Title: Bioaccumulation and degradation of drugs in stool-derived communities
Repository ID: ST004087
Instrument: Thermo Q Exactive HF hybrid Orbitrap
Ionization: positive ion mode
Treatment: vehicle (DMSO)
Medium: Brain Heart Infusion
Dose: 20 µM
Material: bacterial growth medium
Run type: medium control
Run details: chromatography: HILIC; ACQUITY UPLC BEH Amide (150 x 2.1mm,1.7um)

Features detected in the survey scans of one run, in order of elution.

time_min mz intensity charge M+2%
2.77 375.1882 3.3e6 1 -
2.77 233.1497 1.7e6 - -
2.77 304.1615 1.6e6 - -
2.77 188.0352 1.4e6 - -
2.77 287.1172 1.2e6 - -
2.77 446.2246 1.2e6 - -
2.77 722.3174 1.1e6 1 -
2.77 180.0866 9.3e5 - -
2.77 718.3621 6.7e5 - -
2.77 499.2582 5.9e5 2 -
2.77 601.3189 4.5e5 - -
2.77 409.1821 3.8e5 - -
2.78 149.0267 4.2e6 - -
2.78 64.5266 4.0e6 - -
2.78 104.1074 3.8e6 - -
2.78 368.2301 2.7e6 - -
2.78 253.0933 2.7e6 - -
2.78 364.1616 2.1e6 - -
2.78 383.2039 1.7e6 - -
2.78 357.1882 1.4e6 - -
2.78 653.3617 1.4e6 - -
2.78 432.2085 1.3e6 - -
2.78 303.1454 1.0e6 - -
2.78 170.1652 1.0e6 - -
2.78 334.1437 7.8e5 - -
2.78 253.1294 7.6e5 - -
2.78 75.0268 7.4e5 - -
2.78 214.1186 6.9e5 - -
2.78 174.1035 6.8e5 - -
2.78 454.1929 6.4e5 - -
2.78 167.0528 6.4e5 - -
2.78 647.3243 4.9e5 - -
2.78 368.1458 4.2e5 - -
2.78 230.1862 3.9e6 - -
2.78 340.1979 3.5e6 1 -
2.78 376.1717 2.8e6 - -
2.78 231.0977 2.2e6 - -
2.78 274.0921 1.8e6 - -
2.78 487.2166 1.4e6 - -
2.78 328.6937 1.3e6 2 -
2.78 502.2509 1.3e6 - -
2.78 241.1296 5.9e5 - -
2.78 502.2163 5.4e5 - -
2.79 656.3806 3.0e6 1 -
2.79 389.2031 2.6e6 - -
2.79 60.0449 2.5e6 - -
2.79 263.1063 2.3e6 - -
2.79 259.2760 2.3e6 - -
2.79 256.9523 2.1e6 - -
2.79 519.2288 1.9e6 - -
2.79 198.1237 1.4e6 - -
2.79 265.0851 1.1e6 - -
2.79 693.2496 1.1e6 - -
2.79 524.2117 1.0e6 - -
2.79 623.3168 8.4e5 - -
2.79 433.1927 7.6e5 - -
2.79 408.1976 7.6e5 - -
2.79 296.0657 7.3e5 - -
2.79 101.0712 3.5e5 - -
2.79 449.2239 3.4e5 - -
2.80 259.1073 3.9e6 - -
2.80 184.0733 3.4e6 - -
2.80 545.3080 2.7e6 - -
2.80 477.2196 2.6e6 - -
2.80 125.0002 2.2e6 - -
2.80 329.1822 1.8e6 - -
2.80 64.7777 1.3e6 - -
2.80 361.1983 1.2e6 - -
2.80 612.3003 1.2e6 - -
2.80 650.3671 1.0e6 - -
2.80 423.2602 9.5e5 - -
2.80 64.7787 9.1e5 - -
2.80 573.2879 8.3e5 - -
2.80 424.2193 8.0e5 - -
2.80 316.1633 7.1e5 - -
2.80 98.9847 6.9e5 - -
2.80 171.1493 6.8e5 - -
2.80 71.0740 5.0e5 - -
2.80 523.2269 4.1e5 - -
2.80 109.0690 3.0e6 - -
2.80 551.2846 1.7e6 - -
2.80 440.2250 1.4e6 - -
2.80 467.2618 9.7e5 - -
2.80 608.2961 8.8e5 - -
2.80 409.2442 7.6e5 - -
2.80 292.1500 7.4e5 - -
2.80 598.3920 7.1e5 - -
2.80 430.2773 5.3e5 - -
2.80 394.1279 4.9e5 - -
2.80 405.2278 4.5e5 - -
2.80 63.0638 4.4e5 - -
2.80 132.1049 3.9e5 - -
2.80 516.3146 3.8e5 - -
2.80 650.8705 3.6e5 - -
2.81 333.1921 2.8e6 - -
2.81 252.1709 2.0e6 - -
2.81 325.0431 1.6e6 - -
2.81 192.0866 1.3e6 - -
2.81 83.0608 1.2e6 - -
2.81 274.1396 1.1e6 - -
2.81 239.1391 1.1e6 - -
2.81 780.4980 1.1e6 - -
2.81 606.2620 1.1e6 - -
2.81 227.1028 1.0e6 - -
2.81 61.0317 9.1e5 - -
2.81 245.1263 7.7e5 - -
2.81 296.1603 7.2e5 - -
2.81 303.1551 6.9e5 - -
2.81 61.0326 6.8e5 - -
2.81 349.1801 6.7e5 - -
2.81 156.0769 6.5e5 - -
2.81 687.3916 6.1e5 - -
2.81 342.0699 5.5e5 - -
2.81 456.2932 5.0e5 - -
2.81 415.2271 4.9e5 - -
2.81 213.0160 4.8e5 - -
2.81 319.1403 2.5e6 - -
2.81 588.2988 2.4e6 - -
2.81 362.1558 2.4e6 - -
2.81 390.1978 1.3e6 - -
2.81 248.1242 1.2e6 - -
2.81 65.0485 7.7e5 - -
2.81 70.0292 7.1e5 - -
2.81 486.2332 6.8e5 - -
2.81 442.2774 6.4e5 - -
2.81 660.3209 5.7e5 - -
2.81 243.1702 5.7e5 - -
2.81 65.0495 5.5e5 - -
2.81 72.0511 5.2e5 - -
2.81 63.2034 5.1e5 - -
2.81 423.2355 5.0e5 - -
2.81 270.1568 3.9e5 - -
2.82 116.0345 4.5e6 - -
2.82 631.3231 4.2e6 1 -
2.82 620.2770 2.0e6 1 -
2.82 302.1350 1.9e6 - -
2.82 275.1252 1.6e6 - -
2.82 428.2868 1.5e6 1 -
2.82 398.2041 1.5e6 - -
2.82 199.0825 1.4e6 - -
2.82 436.2404 1.3e6 - -
2.82 387.1993 1.3e6 - -
2.82 370.2086 1.0e6 - -
2.82 134.0579 1.0e6 - -
2.82 74.0242 9.0e5 - -
2.82 531.2774 8.7e5 - -
2.82 155.0428 8.1e5 - -
2.82 239.1503 7.6e5 - -
2.82 98.0240 7.5e5 - -
2.82 226.1550 7.3e5 - -
2.82 504.2298 6.5e5 - -
2.82 85.0288 6.3e5 - -
2.82 359.1561 5.8e5 - -
2.82 72.0500 5.8e5 - -
2.82 346.1615 5.0e5 - -
2.82 377.2031 5.0e5 - -
2.82 457.2404 4.4e5 - -
2.82 367.1717 4.0e5 - -
2.82 345.1883 3.7e5 - -
2.83 188.1757 4.5e6 - -
2.83 359.2403 3.5e6 1 -
2.83 151.0794 2.7e6 - -
2.83 201.0870 2.4e6 - -
2.83 385.1289 2.2e6 - -
2.83 343.1725 1.6e6 - -
2.83 149.0576 1.6e6 - -
2.83 393.2246 1.4e6 - -
2.83 453.2458 1.4e6 - -
2.83 417.1983 8.5e5 - -
2.83 131.0340 7.9e5 - -
2.83 460.3130 6.3e5 - -
2.83 343.1615 6.0e5 - -
2.83 241.6581 4.5e5 - -
2.83 212.1030 4.1e5 - -
2.83 81.0175 4.0e5 - -
2.83 476.2355 3.9e5 - -
2.83 604.3562 3.5e5 - -
2.83 159.0765 4.3e6 - -
2.83 301.1507 3.2e6 - -
2.83 282.1184 2.9e6 1 -
2.83 389.2508 2.8e6 - -
2.83 238.1551 2.8e6 - -
2.83 566.2938 2.2e6 1 -
2.83 678.3212 1.9e6 1 -
2.83 283.6503 1.7e6 - -
2.83 345.1771 1.5e6 - -
2.83 162.0761 1.4e6 - -
2.83 402.2714 1.1e6 - -
2.83 419.1774 1.1e6 - -
2.83 359.1926 1.1e6 - -
2.83 189.0870 9.6e5 - -
2.83 218.1864 9.4e5 - -
2.83 289.1509 9.2e5 - -
2.83 354.2141 8.5e5 - -
2.83 458.2975 7.1e5 - -
2.83 432.2085 6.3e5 - -
2.83 113.0712 6.1e5 - -
2.83 442.3029 5.8e5 - -
2.83 422.2400 5.2e5 - -
2.83 483.2565 5.2e5 - -
2.83 509.2723 5.1e5 - -
2.83 446.2981 4.2e5 - -
2.83 545.2572 3.9e5 - -
2.84 203.1392 3.6e6 - -
2.84 204.0980 2.6e6 - -
2.84 458.2247 2.0e6 - -
2.84 364.1537 1.7e6 - -
2.84 198.0527 1.6e6 - -
2.84 379.2089 1.4e6 - -
2.84 447.2275 1.3e6 2 -
2.84 373.2559 1.3e6 - -
2.84 408.2343 1.2e6 - -
2.84 228.1707 8.0e5 - -
2.84 371.2404 5.7e5 - -
2.84 186.1238 4.8e5 - -
2.85 326.1824 4.0e6 1 -
2.85 454.3028 2.7e6 1 -
2.85 274.2125 2.5e6 - -
2.85 131.1292 2.0e6 - -
2.85 212.1394 1.7e6 - -
2.85 415.1937 1.7e6 1 -
2.85 365.2183 8.1e5 - -
2.85 649.8638 6.6e5 2 -
2.85 254.1500 5.8e5 - -
2.85 360.2243 5.5e5 - -
2.85 391.1824 5.2e5 - -
2.85 529.2734 5.2e5 - -
2.85 99.3035 4.7e5 - -
2.85 418.1931 3.2e5 - -
2.85 552.2304 4.4e6 1 -
2.85 170.0925 3.5e6 - -
2.85 227.6548 2.1e6 2 -
2.85 713.4193 2.0e6 1 -
2.85 315.1663 1.8e6 - -
2.85 211.1078 1.3e6 - -
2.85 343.2342 1.1e6 - -
2.85 533.2679 7.8e5 2 -
2.85 164.1289 7.7e5 - -
2.85 427.2303 6.1e5 - -
2.85 374.2038 5.9e5 - -
2.85 460.2344 5.1e5 - -
2.85 189.1235 4.0e5 - -
2.85 137.6100 3.8e5 - -
2.85 272.1242 3.6e5 - -
2.86 334.1610 4.0e6 1 -
2.86 290.1347 3.9e6 1 -
2.86 644.3074 3.5e6 1 -
2.86 341.2184 2.8e6 - -
2.86 723.3650 2.3e6 3 -
2.86 387.1873 2.0e6 - -
2.86 213.1710 1.4e6 - -
2.86 511.2510 1.3e6 1 -
2.86 519.2928 1.3e6 - -
2.86 278.1348 1.2e6 - -
2.86 502.2989 1.2e6 1 -
2.86 351.2031 1.1e6 - -
2.86 319.1502 1.1e6 - -
2.86 131.3327 6.7e5 - -
2.86 434.2245 5.7e5 - -
2.86 157.1336 5.5e5 - -
2.86 507.2688 5.3e5 - -
2.86 355.7136 4.7e5 - -
2.86 131.3358 4.6e5 - -
2.86 405.7818 4.2e5 - -
2.86 332.1456 3.9e5 - -
2.86 506.2455 3.3e5 - -
2.87 252.1079 3.6e6 - -
2.87 106.0501 2.8e6 - -
2.87 463.2037 2.2e6 1 30
2.87 443.2183 2.0e6 2 -
2.87 234.0973 1.9e6 - -
2.87 348.0705 1.5e6 - -
2.87 450.2570 1.4e6 1 35
2.87 428.2141 1.1e6 - -
2.87 288.2279 1.1e6 - -
2.87 287.1172 8.4e5 - -
2.87 358.1720 7.9e5 - -
2.87 403.1825 7.8e5 - -
2.87 214.6344 7.4e5 - -
2.87 679.6846 7.3e5 3 -
2.87 596.3766 7.0e5 - -
2.87 303.1741 6.3e5 - -
2.87 325.1134 6.2e5 - -
2.87 529.3344 6.0e5 - -
2.87 372.1878 5.9e5 - -
2.87 251.6530 5.5e5 - -
2.87 268.1655 5.3e5 - -
2.87 423.2228 4.7e5 - -
2.87 669.3565 3.9e5 - -
2.87 416.2140 2.8e6 1 -
2.87 600.2990 2.4e6 1 -
2.87 428.2619 2.4e6 - -
2.87 442.7478 2.0e6 2 -
2.87 724.3148 1.3e6 1 -
2.87 365.1054 1.2e6 - -
2.87 559.2724 9.7e5 - -
2.87 409.2202 9.4e5 - -
2.87 300.1668 9.0e5 - -
2.87 174.1602 8.1e5 - -
2.87 318.1298 7.1e5 - -
2.87 373.1832 7.0e5 - -
2.87 488.2835 5.7e5 - -
2.87 352.7268 5.6e5 - -
2.87 515.3185 4.5e5 - -
2.87 103.1233 3.8e5 - -
2.88 414.2712 3.6e6 1 -
2.88 405.1982 3.4e6 1 -
2.88 661.3311 3.3e6 3 -
2.88 375.2354 3.1e6 1 -
2.88 443.7427 3.1e6 2 -
2.88 373.2447 2.9e6 - -
2.88 294.1673 2.2e6 - -
2.88 418.2660 1.9e6 1 -
2.88 398.2037 1.3e6 - -
2.88 617.6508 1.2e6 3 -
2.88 147.5873 1.1e6 - -
2.88 267.1010 1.1e6 - -
2.88 485.2347 8.0e5 - -
2.88 250.1655 6.2e5 - -
2.88 318.2025 5.8e5 - -
2.88 414.2105 5.5e5 - -
2.88 421.1930 5.5e5 - -
2.88 223.0747 5.0e5 - -
2.88 432.2819 4.9e5 - -
2.88 402.1981 3.2e5 - -
2.89 369.2498 4.2e6 1 -
2.89 357.2497 4.2e6 1 -
2.89 375.2235 3.7e6 1 -
2.89 179.1284 3.6e6 2 -
2.89 185.1285 3.2e6 2 -
2.89 360.6874 2.3e6 2 -
2.89 402.2462 2.2e6 1 -
2.89 187.1259 1.7e6 - -
2.89 400.2555 1.6e6 - -
2.89 416.2616 1.5e6 - -
2.89 383.2040 1.4e6 - -
2.89 111.5591 1.3e6 - -
2.89 425.7245 1.2e6 2 -
2.89 589.2825 1.2e6 - -
2.89 384.1878 1.1e6 - -
2.89 435.2083 1.1e6 - -
2.89 381.2132 1.1e6 - -
2.89 198.0874 1.1e6 - -
2.89 444.2814 1.0e6 - -
2.89 111.5616 9.8e5 - -
2.89 626.3869 9.5e5 - -
2.89 521.2766 7.6e5 - -
2.89 612.3724 7.5e5 - -
2.89 349.1903 6.8e5 - -
2.89 460.2760 6.5e5 - -
2.89 325.0432 6.2e5 - -
2.89 474.2675 5.8e5 - -
2.89 68.5461 5.5e5 - -
2.89 272.1970 5.2e5 - -
2.89 224.6232 4.7e5 - -
2.89 313.6973 4.3e5 - -
2.89 499.2989 4.1e5 - -
2.89 68.5472 4.1e5 - -
2.89 247.1783 3.9e5 - -
2.89 297.1923 3.5e5 - -
2.89 278.6764 3.4e5 - -
2.89 79.0217 4.2e6 - -
2.89 679.3527 4.0e6 1 -
2.89 549.3035 3.9e6 1 -
2.89 331.2088 3.7e6 1 -
2.89 422.2504 2.0e6 1 -
2.89 345.1768 1.9e6 - -
2.89 116.0342 1.9e6 - -
2.89 374.2396 1.8e6 - -
2.89 388.2557 1.3e6 - -
2.89 413.7629 1.3e6 - -
2.89 546.2404 1.2e6 1 -
2.89 476.1611 9.3e5 - -
2.89 412.2186 7.9e5 - -
2.89 764.3647 7.6e5 - -
2.89 489.2304 7.4e5 - -
2.89 386.2036 7.4e5 - -
2.89 522.2663 5.7e5 - -
2.89 548.2929 5.3e5 - -
2.89 61.5447 5.2e5 - -
2.89 295.0958 4.8e5 - -
2.89 224.1394 4.4e5 - -
2.89 61.5456 4.4e5 - -
2.89 229.1548 4.3e5 - -
2.89 586.2828 4.1e5 - -
2.89 486.2922 3.7e5 - -
2.90 338.1824 3.8e6 - -
2.90 382.6861 2.7e6 2 -
2.90 189.1347 2.7e6 - -
2.90 348.1404 2.2e6 1 -
2.90 180.0866 2.2e6 - -
2.90 275.1551 1.6e6 2 -
2.90 462.2195 1.2e6 - -
2.90 312.1670 1.1e6 - -
2.90 225.1235 9.6e5 - -
2.90 504.2486 8.7e5 - -
2.90 802.4459 8.5e5 - -
2.90 455.2252 7.7e5 - -
2.90 489.2767 7.3e5 - -
2.90 401.1778 5.5e5 - -
